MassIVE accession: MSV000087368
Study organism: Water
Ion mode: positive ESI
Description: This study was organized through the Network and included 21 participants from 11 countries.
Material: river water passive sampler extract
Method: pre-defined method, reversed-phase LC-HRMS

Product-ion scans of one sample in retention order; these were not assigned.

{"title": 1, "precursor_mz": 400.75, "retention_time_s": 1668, "ions": [[57.066, 0.629], [57.070, 0.495], [69.068, 0.361], [97.100, 0.404], [107.086, 0.366], [109.098, 0.442], [111.042, 0.371], [125.092, 0.388], [125.095, 0.527], [164.917, 0.447], [171.098, 0.478], [184.882, 0.521], [184.887, 0.721], [184.891, 0.806], [200.859, 0.431], [283.259, 0.965], [283.264, 1.000], [284.262, 0.375], [284.266, 0.349], [311.292, 0.834], [311.304, 0.435], [327.068, 0.534], [327.076, 0.496], [327.083, 0.687], [369.120, 0.356], [369.125, 0.408], [383.319, 0.411], [383.333, 0.394], [385.221, 0.635], [385.232, 0.729], [385.240, 0.722], [385.292, 0.402], [386.928, 0.409], [387.251, 0.443], [399.179, 0.587], [399.241, 0.819]]}

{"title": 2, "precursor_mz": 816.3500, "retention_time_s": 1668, "ions": [[650.440, 0.464], [651.440, 0.197], [651.454, 0.238], [666.419, 0.195], [685.456, 0.154], [693.454, 0.774], [694.457, 0.413], [715.440, 0.288], [737.419, 1.000], [738.421, 0.363], [753.401, 0.271], [767.472, 0.496], [768.484, 0.240], [769.465, 0.244]]}

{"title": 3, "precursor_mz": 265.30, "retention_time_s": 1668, "ions": [[55.052, 0.104], [57.068, 0.299], [67.051, 0.073], [67.053, 0.073], [69.067, 0.102], [69.069, 0.079], [71.081, 0.062], [71.084, 0.098], [74.058, 0.096], [81.067, 0.064], [81.069, 0.094], [81.072, 0.082], [88.073, 0.144], [88.079, 0.066], [95.083, 0.071], [95.085, 0.062], [102.090, 0.071], [102.093, 0.053], [105.069, 0.057], [117.067, 0.074], [121.100, 0.050], [144.172, 0.058], [147.116, 0.050], [158.152, 0.051], [255.231, 0.068], [256.263, 1.000], [256.288, 0.093], [256.293, 0.072], [256.297, 0.066], [256.302, 0.052], [257.260, 0.151], [257.264, 0.163], [257.269, 0.107], [257.273, 0.081], [257.278, 0.066], [263.079, 0.061]]}

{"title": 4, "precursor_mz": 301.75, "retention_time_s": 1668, "ions": [[55.053, 0.177], [57.065, 0.153], [57.068, 0.284], [58.064, 0.121], [67.053, 0.197], [69.067, 0.381], [69.069, 0.172], [71.084, 0.148], [81.067, 0.172], [83.081, 0.136], [91.050, 0.209], [91.054, 0.352], [95.083, 0.134], [95.087, 0.154], [97.100, 0.171], [99.041, 0.121], [107.083, 0.121], [109.098, 0.125], [121.099, 0.129], [121.105, 0.121], [123.114, 0.177], [135.041, 0.442], [135.045, 0.443], [161.089, 0.507], [161.094, 1.000], [177.053, 0.184], [184.887, 0.201], [184.893, 0.138], [212.237, 0.136], [266.994, 0.127], [266.999, 0.131], [281.052, 0.147], [297.276, 0.141], [298.305, 0.170], [298.310, 0.181], [298.315, 0.138]]}

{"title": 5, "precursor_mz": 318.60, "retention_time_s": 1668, "ions": [[55.051, 0.200], [57.067, 0.294], [57.069, 0.300], [69.068, 0.156], [71.085, 0.177], [95.084, 0.164], [135.042, 0.534], [153.068, 0.146], [161.094, 1.000], [162.099, 0.148], [215.023, 0.156], [232.069, 0.162], [232.076, 0.142], [232.080, 0.142], [310.314, 0.150], [311.155, 0.279], [311.163, 0.296], [311.173, 0.156], [311.284, 0.282], [311.294, 0.513], [311.301, 0.210], [311.306, 0.191], [312.300, 0.247], [312.310, 0.361], [312.325, 0.735], [312.335, 0.573], [312.345, 0.388], [312.350, 0.430], [312.357, 0.979], [312.367, 0.702], [312.375, 0.163], [313.321, 0.187], [313.331, 0.267], [313.358, 0.213], [313.366, 0.204], [315.182, 0.166]]}

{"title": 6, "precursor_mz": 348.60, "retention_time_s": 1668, "ions": [[55.052, 0.221], [57.067, 0.496], [57.069, 0.501], [60.078, 0.325], [69.068, 0.324], [81.068, 0.266], [95.083, 0.277], [97.100, 0.222], [109.095, 0.221], [109.100, 0.250], [121.096, 0.228], [133.100, 0.230], [184.882, 0.267], [184.887, 0.278], [192.095, 0.414], [203.047, 0.505], [203.053, 0.303], [210.107, 0.995], [210.111, 1.000], [266.994, 0.232], [326.954, 0.375], [326.959, 0.482], [326.964, 0.643], [326.972, 0.626], [327.068, 0.310], [327.076, 0.592], [327.081, 0.533], [327.086, 0.447], [327.960, 0.222], [327.965, 0.287], [328.087, 0.364], [328.952, 0.276], [328.960, 0.255], [334.233, 0.402], [334.244, 0.333], [341.248, 0.227]]}

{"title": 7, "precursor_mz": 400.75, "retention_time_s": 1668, "ions": [[57.068, 0.520], [81.067, 0.236], [95.084, 0.230], [109.098, 0.281], [109.103, 0.299], [111.041, 0.275], [125.094, 0.310], [125.097, 0.276], [164.917, 0.348], [164.921, 0.329], [171.098, 0.230], [184.885, 0.407], [184.889, 0.330], [232.088, 0.245], [283.250, 0.260], [283.257, 0.740], [283.261, 1.000], [283.271, 0.580], [311.287, 0.290], [311.294, 0.643], [327.076, 0.601], [327.086, 0.294], [369.123, 0.225], [381.274, 0.239], [383.303, 0.234], [383.322, 0.223], [385.223, 0.244], [385.232, 0.528], [385.237, 0.508], [386.238, 0.228], [399.165, 0.274], [399.173, 0.263], [399.182, 0.316], [399.190, 0.340], [399.238, 0.281], [399.249, 0.605]]}

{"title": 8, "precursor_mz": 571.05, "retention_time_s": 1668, "ions": [[133.084, 0.438], [200.857, 0.415], [513.391, 0.458], [515.244, 0.629], [519.184, 0.406], [522.590, 1.000], [531.255, 0.761], [533.276, 0.759], [534.284, 0.492], [541.378, 0.442], [547.234, 0.425]]}

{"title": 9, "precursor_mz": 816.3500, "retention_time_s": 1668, "ions": [[650.447, 0.474], [651.440, 0.204], [666.401, 0.151], [666.423, 0.182], [667.416, 0.128], [685.463, 0.121], [693.458, 0.843], [694.453, 0.280], [694.468, 0.310], [715.448, 0.285], [737.422, 1.000], [738.418, 0.288], [753.393, 0.157], [767.464, 0.392], [768.468, 0.219], [769.465, 0.127]]}

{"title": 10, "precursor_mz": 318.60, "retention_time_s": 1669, "ions": [[57.068, 0.292], [60.079, 0.121], [67.051, 0.121], [69.067, 0.175], [71.083, 0.112], [71.086, 0.125], [81.066, 0.169], [85.100, 0.110], [95.083, 0.138], [105.069, 0.143], [109.100, 0.159], [135.041, 0.524], [135.044, 0.456], [135.047, 0.224], [152.059, 0.116], [161.096, 1.000], [232.069, 0.139], [232.073, 0.166], [311.158, 0.286], [311.165, 0.190], [311.276, 0.143], [311.289, 0.408], [311.294, 0.480], [311.301, 0.292], [311.311, 0.129], [312.313, 0.238], [312.318, 0.338], [312.328, 0.580], [312.337, 0.351], [312.355, 0.846], [312.360, 0.789], [312.365, 0.669], [312.372, 0.321], [313.328, 0.150], [313.363, 0.285], [313.368, 0.136]]}

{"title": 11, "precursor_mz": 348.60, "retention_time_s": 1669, "ions": [[55.051, 0.230], [57.068, 0.640], [57.071, 0.234], [60.078, 0.235], [67.052, 0.220], [67.054, 0.288], [69.069, 0.308], [81.069, 0.348], [91.051, 0.216], [95.083, 0.322], [95.087, 0.237], [109.097, 0.286], [109.103, 0.248], [121.099, 0.218], [124.005, 0.222], [184.887, 0.246], [192.095, 0.272], [192.103, 0.319], [203.049, 0.487], [203.055, 0.418], [210.107, 1.000], [210.113, 0.898], [326.964, 0.946], [327.073, 0.544], [327.088, 0.232], [327.960, 0.358], [327.965, 0.329], [328.084, 0.216], [328.962, 0.298], [331.209, 0.258], [334.228, 0.275], [334.236, 0.540], [334.246, 0.446], [335.242, 0.289], [340.356, 0.323], [340.385, 0.288]]}

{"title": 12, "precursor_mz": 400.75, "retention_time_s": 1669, "ions": [[57.068, 0.377], [69.069, 0.380], [81.069, 0.377], [89.057, 0.465], [95.080, 0.451], [97.097, 0.426], [97.100, 0.639], [109.101, 0.392], [123.115, 0.348], [125.094, 0.535], [129.050, 0.531], [135.114, 0.367], [164.921, 0.501], [171.102, 0.348], [184.885, 0.448], [184.891, 0.520], [200.861, 0.349], [283.259, 1.000], [283.266, 0.763], [311.284, 0.496], [311.289, 0.438], [311.296, 0.406], [311.301, 0.530], [327.073, 0.702], [327.081, 0.651], [385.229, 0.717], [385.234, 0.520], [385.242, 0.424], [385.248, 0.427], [385.292, 0.376], [386.925, 0.344], [399.176, 0.373], [399.182, 0.411], [399.235, 0.343], [399.240, 0.506], [399.246, 0.578]]}
